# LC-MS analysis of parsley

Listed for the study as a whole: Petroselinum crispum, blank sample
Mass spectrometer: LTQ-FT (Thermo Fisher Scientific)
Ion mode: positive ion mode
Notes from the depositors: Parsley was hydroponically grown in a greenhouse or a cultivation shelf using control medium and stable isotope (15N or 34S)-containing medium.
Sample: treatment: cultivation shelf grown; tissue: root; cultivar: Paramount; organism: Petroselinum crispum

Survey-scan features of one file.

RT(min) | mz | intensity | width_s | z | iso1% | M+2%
62.18 | 562.0679 | 1.8e5 | 24 | - | - | -
62.18 | 491.2203 | 1.7e5 | 20 | - | - | -
62.18 | 419.2005 | 1.6e5 | 16 | - | - | -
62.18 | 518.8370 | 1.6e5 | 16 | - | - | -
62.18 | 615.7970 | 1.2e5 | 24 | - | - | -
62.18 | 565.5540 | 9.9e4 | 12 | - | - | -
62.18 | 567.5203 | 9.8e4 | 20 | - | - | -
62.18 | 565.2765 | 6.9e4 | 16 | - | - | -
62.23 | 565.9562 | 1.7e5 | 20 | - | - | -
62.23 | 566.0514 | 1.7e5 | 24 | - | - | -
62.23 | 421.2719 | 1.7e5 | 24 | - | - | -
62.23 | 677.0185 | 1.7e5 | 20 | - | - | -
62.23 | 673.2222 | 1.4e5 | 16 | - | - | -
62.23 | 613.6980 | 1.2e5 | 24 | - | - | -
62.23 | 1127.6425 | 1.1e5 | 24 | - | - | -
62.23 | 584.2583 | 1.1e5 | 24 | - | - | -
62.28 | 847.0596 | 1.5e5 | 24 | - | - | -
62.28 | 565.5855 | 6.8e4 | 22 | - | - | -
62.50 | 594.2843 | 1.3e5 | 19 | - | - | -
62.50 | 725.2869 | 1.0e5 | 14 | - | - | -
62.58 | 846.0799 | 2.3e4 | 25 | - | - | -
62.66 | 580.2676 | 1.6e5 | 20 | - | - | -
62.66 | 741.2799 | 1.2e5 | 25 | - | - | -
62.66 | 654.3058 | 1.2e5 | 21 | - | - | -
62.66 | 608.2621 | 3.1e4 | 26 | - | - | -
62.75 | 642.2667 | 2.2e4 | 41 | - | - | -
62.84 | 271.0593 | 1.6e4 | 105 | - | - | -
62.84 | 565.2458 | 1.5e4 | 36 | - | - | -
62.93 | 651.1543 | 4.3e4 | 435 | 1 | 39 | -
62.93 | 698.2936 | 4.2e4 | 21 | - | - | -
62.93 | 533.2956 | 3.7e4 | 16 | - | - | -
62.93 | 740.2686 | 1.8e4 | 36 | - | - | -
63.02 | 628.2881 | 1.0e5 | 20 | - | - | -
63.02 | 582.2453 | 1.5e4 | 20 | - | - | -
63.10 | 578.3575 | 3.2e4 | 20 | - | - | -
63.26 | 610.2783 | 1.7e5 | 27 | - | - | -
63.26 | 387.2270 | 1.4e5 | 27 | - | - | -
63.26 | 662.3214 | 8.7e4 | 21 | - | - | -
63.26 | 716.3558 | 4.8e4 | 27 | - | - | -
63.26 | 843.0977 | 3.2e4 | 57 | - | - | -
63.26 | 747.0909 | 2.4e4 | 155 | - | - | -
63.26 | 391.2840 | 2.2e4 | 129 | - | - | -
63.46 | 817.3131 | 3.4e4 | 52 | - | - | -
63.56 | 582.2849 | 9.8e4 | 23 | - | - | -
63.56 | 816.3146 | 9.3e4 | 52 | 1 | 35 | -
63.56 | 711.3256 | 6.2e4 | 46 | - | - | -
63.56 | 550.2584 | 4.2e4 | 21 | - | - | -
63.56 | 565.2445 | 1.3e4 | 51 | - | - | -
63.65 | 609.2649 | 4.4e4 | 31 | - | - | -
63.65 | 724.2719 | 3.4e4 | 26 | - | - | -
63.65 | 730.3323 | 2.1e4 | 42 | - | - | -
63.65 | 172.0797 | 1.1e4 | 83 | - | - | -
63.73 | 628.2885 | 9.6e4 | 20 | 1 | 41 | -
63.73 | 964.8309 | 2.5e4 | 57 | - | - | -
63.73 | 569.2525 | 1.9e4 | 68 | - | - | -
63.73 | 549.2898 | 1.8e4 | 88 | - | - | -
63.81 | 412.2142 | 7.2e4 | 14 | - | - | -
63.81 | 394.2038 | 4.9e4 | 18 | - | - | -
63.81 | 392.2068 | 3.8e4 | 25 | - | - | -
63.97 | 557.2481 | 3.2e4 | 14 | - | - | -
64.04 | 405.2379 | 1.5e5 | 30 | 1 | 21 | -
64.04 | 327.2713 | 1.3e4 | 62 | - | - | -
64.12 | 623.1881 | 1.8e4 | 26 | - | - | -
64.22 | 641.2005 | 5.7e4 | 26 | 1 | 37 | -
64.22 | 799.2951 | 1.3e4 | 31 | - | - | -
64.31 | 577.2386 | 8.1e4 | 27 | - | - | -
64.40 | 598.2712 | 3.3e4 | 46 | - | - | -
64.49 | 582.2441 | 2.9e4 | 46 | - | - | -
64.49 | 357.2466 | 1.3e4 | 32 | - | - | -
64.57 | 382.1796 | 1.5e5 | 22 | 1 | 24 | -
64.57 | 241.1584 | 1.3e5 | 22 | - | - | -
64.57 | 273.1304 | 1.1e5 | 17 | - | - | -
64.57 | 362.1781 | 8.8e4 | 17 | - | - | -
64.57 | 382.2031 | 6.5e4 | 17 | - | - | -
64.57 | 614.3442 | 5.6e4 | 67 | - | - | -
64.57 | 372.2834 | 5.4e4 | 19 | - | - | -
64.57 | 275.1464 | 4.5e4 | 17 | - | - | -
64.57 | 294.2423 | 4.2e4 | 22 | - | - | -
64.57 | 562.9532 | 3.9e4 | 177 | - | - | -
64.57 | 233.1898 | 2.8e4 | 19 | - | - | -
64.57 | 748.6424 | 2.5e4 | 44 | - | - | -
64.57 | 586.2803 | 2.1e4 | 17 | - | - | -
64.57 | 966.1147 | 1.8e4 | 33 | - | - | -
64.65 | 582.2870 | 3.4e4 | 36 | - | - | -
64.65 | 967.4142 | 3.0e4 | 103 | - | - | -
64.65 | 562.0722 | 2.5e4 | 77 | - | - | -
64.65 | 516.9732 | 2.3e4 | 336 | - | - | -
64.65 | 481.1331 | 2.2e4 | 41 | - | - | -
64.65 | 518.8382 | 2.0e4 | 39 | - | - | -
64.71 | 360.2350 | 1.1e5 | 14 | - | - | -
64.71 | 298.2161 | 1.1e5 | 14 | - | - | -
64.71 | 964.8258 | 3.3e4 | 301 | - | - | -
64.71 | 339.0918 | 3.0e4 | 17 | - | - | -
64.71 | 1120.6058 | 2.2e4 | 119 | - | - | -
64.77 | 439.3561 | 1.3e5 | 21 | 1 | 32 | -
64.77 | 1086.5462 | 8.1e4 | 13 | 1 | 55 | -
64.77 | 795.4525 | 6.7e4 | 13 | 1 | 60 | -
64.77 | 394.2038 | 5.5e4 | 17 | - | - | -
64.77 | 518.7425 | 4.6e4 | 17 | - | - | -
64.77 | 483.1347 | 4.1e4 | 21 | - | - | -
64.77 | 633.3968 | 3.7e4 | 17 | - | - | -
64.77 | 976.9781 | 3.5e4 | 13 | - | - | -
64.77 | 526.7280 | 3.5e4 | 13 | - | - | -
64.77 | 959.6753 | 2.4e4 | 379 | - | - | -
64.77 | 995.4639 | 2.2e4 | 17 | - | - | -
64.77 | 1124.1068 | 2.0e4 | 45 | - | - | -
64.77 | 1127.6394 | 1.5e4 | 53 | - | - | -
64.81 | 451.2431 | 5.6e4 | 18 | - | - | -
64.81 | 979.4882 | 4.8e4 | 17 | - | - | -
64.81 | 563.8339 | 1.5e4 | 86 | - | - | -
64.86 | 598.2800 | 2.6e4 | 18 | - | - | -
65.14 | 550.2571 | 5.3e4 | 36 | 1 | 39 | -
65.14 | 627.2201 | 3.3e4 | 25 | - | - | -
65.23 | 759.2925 | 4.5e4 | 25 | - | - | -
65.23 | 600.2362 | 2.3e4 | 21 | - | - | -
65.33 | 611.2805 | 9.1e4 | 27 | 1 | 23 | -
65.43 | 725.2868 | 8.8e4 | 22 | 1 | 42 | -
65.43 | 606.2467 | 6.8e4 | 22 | - | - | -
65.43 | 716.3558 | 5.6e4 | 33 | 1 | 50 | -
65.43 | 557.2465 | 2.7e4 | 22 | - | - | -
65.43 | 524.2415 | 2.0e4 | 22 | - | - | -
65.43 | 677.0215 | 1.6e4 | 37 | - | - | -
65.51 | 750.2030 | 2.1e4 | 32 | - | - | -
65.69 | 469.1882 | 1.6e5 | 26 | - | - | -
65.69 | 638.2729 | 7.0e4 | 26 | - | - | -
65.69 | 577.2381 | 6.0e4 | 31 | - | - | -
65.69 | 343.2953 | 2.0e4 | 27 | - | - | -
65.69 | 615.7936 | 1.1e4 | 37 | - | - | -
65.78 | 504.2256 | 7.0e4 | 26 | - | - | -
65.78 | 565.1552 | 1.6e4 | 218 | - | - | -
65.78 | 675.7541 | 1.3e4 | 53 | - | - | -
65.86 | 451.2434 | 9.0e4 | 47 | - | - | -
65.86 | 610.5665 | 1.3e4 | 21 | - | - | -
65.95 | 628.2879 | 8.7e4 | 21 | - | - | -
65.95 | 834.3935 | 7.1e4 | 21 | - | - | -
65.95 | 520.2482 | 1.2e4 | 21 | - | - | -
66.04 | 962.2465 | 1.9e4 | 52 | - | - | -
66.13 | 1122.3509 | 1.4e4 | 97 | - | - | -
66.21 | 667.2375 | 1.1e5 | 20 | 1 | 43 | -
66.29 | 452.2474 | 2.4e4 | 26 | - | - | -
66.29 | 407.2541 | 2.3e4 | 21 | - | - | -
66.29 | 249.2057 | 1.9e4 | 272 | - | - | -
66.29 | 847.0647 | 1.5e4 | 72 | - | - | -
66.29 | 652.1566 | 1.2e4 | 139 | - | - | -
66.38 | 596.2627 | 1.2e5 | 37 | 1 | 37 | -
66.48 | 967.4289 | 2.1e4 | 100 | - | - | -
66.56 | 716.3565 | 1.1e5 | 42 | 1 | 45 | -
66.56 | 606.2463 | 8.8e4 | 21 | - | - | -
66.56 | 565.1517 | 1.4e4 | 102 | - | - | -
66.65 | 576.3786 | 1.2e5 | 15 | - | - | -
66.73 | 399.3104 | 2.1e4 | 35 | - | - | -
66.82 | 318.2998 | 1.6e5 | 15 | - | - | -
66.82 | 324.2066 | 4.2e4 | 458 | - | - | -
66.82 | 469.1880 | 2.6e4 | 21 | - | - | -
66.82 | 503.2204 | 1.7e4 | 122 | - | - | -
66.90 | 536.2415 | 1.7e5 | 20 | - | - | -
66.90 | 598.2260 | 3.6e4 | 15 | - | - | -
66.99 | 627.2208 | 4.7e4 | 20 | - | - | -
67.07 | 1071.3967 | 1.7e4 | 65 | - | - | -
67.15 | 609.2659 | 2.9e4 | 29 | - | - | -
67.24 | 766.3315 | 4.4e4 | 20 | - | - | -
67.24 | 405.2374 | 3.9e4 | 24 | - | - | -
67.32 | 377.2430 | 5.8e4 | 40 | - | - | -
67.40 | 751.3214 | 5.4e4 | 24 | - | - | -
67.40 | 634.4394 | 3.3e4 | 19 | - | - | -
67.40 | 519.2120 | 2.7e4 | 144 | - | - | -
67.40 | 962.2479 | 2.5e4 | 73 | - | - | -
67.40 | 403.2220 | 2.3e4 | 19 | - | - | -
67.40 | 673.2301 | 1.7e4 | 49 | - | - | -
67.47 | 648.2937 | 6.8e4 | 19 | - | - | -
67.47 | 505.2729 | 4.7e4 | 19 | - | - | -
67.47 | 750.2045 | 3.3e4 | 65 | - | - | -
67.47 | 561.1962 | 2.5e4 | 107 | - | - | -
67.47 | 528.2231 | 1.6e4 | 85 | - | - | -
67.47 | 615.7948 | 1.4e4 | 50 | - | - | -
67.47 | 1129.3956 | 1.2e4 | 40 | - | - | -
67.55 | 893.3368 | 3.0e4 | 45 | - | - | -
67.55 | 839.1585 | 1.6e4 | 59 | - | - | -
67.64 | 271.0600 | 1.4e4 | 309 | - | - | -
67.64 | 518.8351 | 1.1e4 | 35 | - | - | -
67.73 | 1012.3447 | 1.8e5 | 26 | 1 | 54 | -
67.73 | 596.2650 | 9.3e4 | 26 | - | - | -
67.73 | 1041.3900 | 2.7e4 | 40 | - | - | -
67.81 | 361.2479 | 1.5e5 | 26 | 1 | 32 | -
67.81 | 592.3740 | 1.4e5 | 15 | - | - | -
67.81 | 217.0492 | 9.6e4 | 31 | - | - | -
67.81 | 343.2376 | 4.1e4 | 21 | - | - | -
67.81 | 518.4638 | 1.8e4 | 126 | - | - | -
67.81 | 673.2186 | 1.2e4 | 52 | - | - | -
67.90 | 576.2298 | 5.9e4 | 20 | - | - | -
67.90 | 433.2322 | 4.6e4 | 20 | - | - | -
67.98 | 593.2328 | 1.8e5 | 25 | 1 | 25 | -
67.98 | 609.2284 | 7.4e4 | 25 | 1 | 29 | -
67.98 | 575.2226 | 6.3e4 | 20 | - | - | -
67.98 | 591.2170 | 3.6e4 | 24 | - | - | -
67.98 | 625.2248 | 3.2e4 | 14 | - | - | -
67.98 | 592.2214 | 2.4e4 | 20 | - | - | -
67.98 | 598.2822 | 2.0e4 | 25 | - | - | -
67.98 | 1124.1110 | 2.0e4 | 54 | - | - | -
68.06 | 682.2631 | 6.1e4 | 18 | - | - | -
68.14 | 944.5191 | 7.6e4 | 21 | 1 | 62 | -
68.21 | 866.3686 | 4.1e4 | 14 | - | - | -
68.21 | 550.2517 | 1.3e4 | 24 | - | - | -
68.27 | 644.2476 | 1.1e5 | 24 | 1 | 37 | -
68.27 | 665.1763 | 5.5e4 | 29 | 1 | 40 | -
68.27 | 489.1525 | 3.0e4 | 24 | - | - | -
68.27 | 847.2781 | 3.0e4 | 15 | - | - | -
68.27 | 461.1592 | 2.0e4 | 20 | - | - | -
68.33 | 649.2038 | 6.5e4 | 24 | 1 | 36 | -
68.38 | 410.3052 | 2.9e4 | 46 | - | - | -
68.46 | 562.2223 | 2.4e4 | 21 | - | - | -
68.46 | 378.1728 | 1.8e4 | 27 | - | - | -
68.46 | 1120.6069 | 1.7e4 | 48 | - | - | -
68.46 | 1127.6303 | 1.7e4 | 17 | - | - | -
68.55 | 583.2547 | 1.0e5 | 24 | 1 | 34 | -
68.55 | 714.3393 | 6.1e4 | 32 | 1 | 40 | -
68.55 | 485.7442 | 4.7e4 | 32 | 2 | 50 | -
68.55 | 614.3300 | 3.2e4 | 44 | - | - | -
68.55 | 561.1939 | 1.7e4 | 34 | - | - | -
68.55 | 650.4397 | 1.6e4 | 141 | - | - | -
68.55 | 782.3148 | 1.1e4 | 52 | - | - | -
68.62 | 565.1556 | 1.8e4 | 89 | - | - | -
68.70 | 403.2220 | 8.0e4 | 19 | 1 | 22 | -
68.70 | 564.2366 | 7.5e4 | 24 | - | - | -
68.70 | 198.1850 | 2.6e4 | 453 | - | - | -
68.70 | 483.7252 | 1.9e4 | 86 | - | - | -
68.70 | 967.4297 | 1.6e4 | 38 | - | - | -
68.78 | 704.2961 | 7.2e4 | 24 | - | - | -
68.78 | 315.1221 | 2.8e4 | 24 | - | - | -
68.78 | 327.2708 | 2.2e4 | 215 | - | - | -
68.78 | 355.2291 | 1.3e4 | 185 | - | - | -
68.86 | 608.2622 | 8.9e4 | 24 | - | - | -
68.94 | 328.2844 | 1.1e5 | 19 | - | - | -
69.03 | 670.2998 | 3.5e4 | 18 | - | - | -
69.03 | 610.5644 | 1.5e4 | 182 | - | - | -
69.10 | 706.3367 | 5.5e4 | 18 | - | - | -
69.10 | 565.1491 | 1.3e4 | 28 | - | - | -
69.17 | 665.2837 | 3.9e4 | 18 | - | - | -
69.17 | 565.2374 | 1.8e4 | 23 | - | - | -
69.17 | 359.2605 | 1.8e4 | 196 | - | - | -
69.17 | 561.1935 | 1.7e4 | 24 | - | - | -
69.17 | 518.2641 | 1.3e4 | 28 | - | - | -
69.25 | 325.2105 | 1.4e4 | 19 | - | - | -
69.33 | 485.7444 | 1.7e4 | 25 | - | - | -
69.50 | 419.2535 | 7.5e4 | 30 | 1 | 28 | -
69.50 | 459.2462 | 6.4e4 | 25 | - | - | -
69.50 | 453.2594 | 3.6e4 | 34 | - | - | -
69.50 | 343.2658 | 2.5e4 | 307 | - | - | -
69.50 | 486.2427 | 1.7e4 | 29 | - | - | -
69.59 | 548.2412 | 4.0e4 | 20 | - | - | -
69.59 | 399.1438 | 3.3e4 | 25 | - | - | -
69.67 | 341.2501 | 2.8e4 | 290 | - | - | -
69.67 | 652.1535 | 1.1e4 | 43 | - | - | -
69.75 | 654.3055 | 1.4e5 | 18 | - | - | -
69.75 | 611.2805 | 1.2e5 | 24 | 1 | 35 | -
69.75 | 716.3567 | 9.6e4 | 28 | 1 | 47 | -
69.82 | 648.2945 | 9.6e4 | 18 | - | - | -
69.82 | 812.4791 | 7.9e4 | 18 | - | - | -
69.82 | 225.0968 | 1.2e4 | 34 | - | - | -
69.89 | 439.3563 | 5.6e4 | 18 | - | - | -
69.89 | 559.2807 | 2.9e4 | 24 | - | - | -
70.12 | 243.1743 | 1.5e5 | 14 | - | - | -
70.12 | 549.9728 | 1.4e5 | 14 | - | - | -
70.12 | 110.0540 | 1.2e5 | 18 | - | - | -
70.12 | 747.0886 | 1.2e5 | 28 | - | - | -
70.12 | 549.9144 | 9.2e4 | 11 | - | - | -
70.12 | 1105.7900 | 8.7e4 | 21 | - | - | -
70.12 | 549.6240 | 4.3e4 | 17 | - | - | -
70.12 | 549.5363 | 4.1e4 | 18 | - | - | -
70.17 | 748.6481 | 1.7e5 | 14 | - | - | -
70.17 | 562.0733 | 1.7e5 | 17 | - | - | -
70.17 | 550.4839 | 1.6e5 | 17 | - | - | -
70.17 | 843.0982 | 1.6e5 | 24 | - | - | -
70.17 | 677.0218 | 1.4e5 | 18 | - | - | -
70.17 | 518.0844 | 1.3e5 | 11 | - | - | -
70.17 | 308.0913 | 1.3e5 | 14 | - | - | -
70.17 | 550.0013 | 1.2e5 | 18 | - | - | -
70.17 | 563.8356 | 1.2e5 | 30 | - | - | -
70.17 | 959.6908 | 1.1e5 | 19 | - | - | -
70.17 | 550.5421 | 1.1e5 | 17 | - | - | -
70.17 | 550.5132 | 1.1e5 | 21 | - | - | -
70.17 | 610.5641 | 1.0e5 | 33 | - | - | -
70.17 | 559.4505 | 9.6e4 | 25 | - | - | -
70.17 | 518.4631 | 7.8e4 | 24 | - | - | -
70.17 | 551.4291 | 7.1e4 | 18 | - | - | -
70.21 | 519.2123 | 1.5e5 | 21 | - | - | -
70.21 | 550.0309 | 1.3e5 | 17 | - | - | -
70.21 | 549.9434 | 1.1e5 | 18 | 1 | 40 | -
70.21 | 481.1345 | 1.1e5 | 18 | - | - | -
70.21 | 480.4912 | 1.0e5 | 14 | - | - | -
70.21 | 551.1426 | 8.2e4 | 17 | - | - | -
70.37 | 578.2882 | 7.5e4 | 12 | - | - | -
70.52 | 410.3046 | 3.9e4 | 39 | - | - | -
70.59 | 646.3143 | 5.2e4 | 19 | - | - | -
70.59 | 655.2898 | 4.5e4 | 20 | - | - | -
70.59 | 682.3002 | 2.8e4 | 26 | - | - | -
70.67 | 485.2857 | 2.2e4 | 31 | - | - | -
70.86 | 405.2384 | 6.9e4 | 22 | - | - | -
70.95 | 716.3530 | 2.6e4 | 39 | - | - | -
71.03 | 583.2546 | 1.5e5 | 19 | 1 | 41 | -
71.03 | 577.2926 | 1.4e5 | 19 | 1 | 33 | -
71.03 | 448.2516 | 5.8e4 | 25 | - | - | -
71.16 | 487.1382 | 7.1e4 | 15 | - | - | -
71.16 | 642.2312 | 6.3e4 | 15 | - | - | -
71.16 | 391.2822 | 1.9e4 | 126 | - | - | -
71.22 | 258.0393 | 1.1e5 | 29 | - | - | -
71.22 | 731.2682 | 6.5e4 | 20 | 1 | 40 | -
71.22 | 580.2675 | 2.6e4 | 36 | - | - | -
71.27 | 712.3244 | 1.1e5 | 24 | - | - | -
71.27 | 232.0361 | 3.7e4 | 29 | - | - | -
71.27 | 217.0126 | 3.0e4 | 29 | - | - | -
71.27 | 677.0197 | 2.7e4 | 71 | - | - | -
71.27 | 437.2633 | 2.2e4 | 33 | - | - | -
71.27 | 425.3300 | 1.9e4 | 24 | - | - | -
71.35 | 358.2370 | 6.2e4 | 21 | - | - | -
71.35 | 519.2113 | 4.3e4 | 20 | - | - | -
71.35 | 967.4155 | 4.0e4 | 29 | - | - | -
71.35 | 612.6471 | 2.8e4 | 97 | - | - | -
71.43 | 632.2995 | 8.2e4 | 29 | 1 | 26 | -
71.43 | 1124.1187 | 2.8e4 | 36 | - | - | -
71.43 | 567.2541 | 1.6e4 | 25 | - | - | -
71.51 | 893.3349 | 1.3e5 | 26 | 1 | 49 | -
71.51 | 202.0258 | 1.2e5 | 29 | - | - | -
71.51 | 243.0523 | 1.0e5 | 29 | - | - | -
71.51 | 258.0755 | 7.8e4 | 29 | - | - | -
71.51 | 863.3250 | 5.9e4 | 29 | 1 | 54 | -
71.58 | 591.3090 | 1.7e5 | 16 | 1 | 36 | -
71.58 | 561.1962 | 2.7e4 | 120 | - | - | -
71.65 | 403.2218 | 5.4e4 | 24 | - | - | -
71.65 | 564.2339 | 5.3e4 | 47 | 1 | 35 | -
71.65 | 341.2502 | 3.7e4 | 152 | 1 | 32 | -
71.65 | 391.2855 | 1.5e4 | 46 | - | - | -
71.65 | 567.2630 | 1.2e4 | 39 | - | - | -
71.70 | 694.3990 | 1.4e5 | 19 | 1 | 44 | -
71.70 | 659.3627 | 8.1e4 | 19 | - | - | -
71.70 | 353.2670 | 3.5e4 | 19 | - | - | -
71.70 | 716.3449 | 1.9e4 | 20 | - | - | -
71.75 | 375.2270 | 8.7e4 | 19 | - | - | -
71.75 | 699.3539 | 5.1e4 | 25 | - | - | -
71.75 | 497.3106 | 3.1e4 | 15 | - | - | -
71.82 | 594.2837 | 1.0e5 | 22 | 1 | 23 | -
71.82 | 343.2658 | 3.2e4 | 152 | - | - | -
71.90 | 451.2429 | 3.8e4 | 24 | - | - | -
71.90 | 421.2326 | 2.5e4 | 32 | - | - | -
71.98 | 518.8370 | 1.1e4 | 28 | - | - | -
72.07 | 279.0932 | 5.6e4 | 24 | - | - | -
72.07 | 567.2568 | 1.1e4 | 57 | - | - | -
72.16 | 271.0596 | 1.4e4 | 69 | - | - | -
72.24 | 593.2690 | 2.6e4 | 17 | - | - | -
72.24 | 325.2550 | 1.1e4 | 61 | - | - | -
72.29 | 516.3076 | 6.1e4 | 22 | 1 | 28 | -
72.29 | 651.4335 | 3.0e4 | 12 | - | - | -
72.29 | 954.4802 | 2.7e4 | 18 | 1 | 92 | -
72.29 | 419.2190 | 1.3e4 | 48 | - | - | -
72.34 | 533.2496 | 1.7e4 | 23 | - | - | -
72.38 | 409.1617 | 1.2e5 | 32 | 1 | 24 | -
72.38 | 418.2219 | 4.8e4 | 32 | - | - | -
72.44 | 795.3332 | 1.1e5 | 19 | 1 | 48 | -
72.44 | 583.2548 | 6.0e4 | 19 | 1 | 39 | -
72.44 | 432.2376 | 5.6e4 | 27 | - | - | -
72.44 | 324.2067 | 4.1e4 | 132 | - | - | -
72.44 | 494.2907 | 2.8e4 | 17 | - | - | -
72.44 | 285.1334 | 2.5e4 | 19 | - | - | -
72.44 | 936.4267 | 2.5e4 | 19 | - | - | -
72.49 | 267.1223 | 5.6e4 | 27 | - | - | -
72.49 | 939.3193 | 4.1e4 | 23 | - | - | -
72.55 | 343.2371 | 1.6e4 | 23 | - | - | -
72.55 | 361.2481 | 1.5e4 | 26 | - | - | -
72.62 | 249.2058 | 6.9e4 | 38 | - | - | -
72.62 | 271.1876 | 4.7e4 | 34 | - | - | -
72.62 | 198.1849 | 2.3e4 | 156 | - | - | -
72.69 | 407.2535 | 1.5e5 | 22 | - | - | -
72.69 | 651.1540 | 3.0e4 | 94 | - | - | -
72.69 | 423.2485 | 2.8e4 | 22 | - | - | -
72.85 | 530.2829 | 3.1e4 | 19 | - | - | -
72.97 | 467.2741 | 3.3e4 | 31 | - | - | -
73.05 | 562.9526 | 1.4e5 | 31 | - | - | -
73.05 | 563.8380 | 9.1e4 | 31 | - | - | -
73.05 | 967.4246 | 8.6e4 | 38 | - | - | -
73.05 | 614.7409 | 7.7e4 | 44 | - | - | -
73.05 | 562.0722 | 5.9e4 | 48 | - | - | -
73.11 | 650.1746 | 1.6e5 | 17 | 2 | 82 | -
73.11 | 517.7165 | 1.3e5 | 34 | - | - | -
73.11 | 962.2413 | 1.2e5 | 22 | - | - | -
73.11 | 560.3204 | 9.3e4 | 34 | - | - | -
73.11 | 959.6650 | 9.1e4 | 28 | - | - | -
73.11 | 750.2056 | 8.9e4 | 36 | - | - | -
73.11 | 519.2163 | 7.3e4 | 16 | - | - | -
73.11 | 612.6488 | 7.0e4 | 24 | - | - | -
73.19 | 964.8276 | 1.3e5 | 39 | - | - | -
73.19 | 643.2183 | 1.3e5 | 15 | - | - | -
73.19 | 959.6772 | 1.0e5 | 39 | - | - | -
73.19 | 747.0905 | 6.9e4 | 38 | - | - | -
73.19 | 520.7145 | 5.1e4 | 36 | - | - | -
73.24 | 253.1156 | 3.3e4 | 36 | - | - | -
73.48 | 376.2112 | 1.0e5 | 23 | - | - | -
73.48 | 448.2506 | 4.6e4 | 20 | - | - | -
73.56 | 551.2599 | 2.7e4 | 51 | - | - | -
73.65 | 565.1587 | 1.3e4 | 30 | - | - | -
73.85 | 359.2323 | 1.0e5 | 21 | 1 | 26 | -
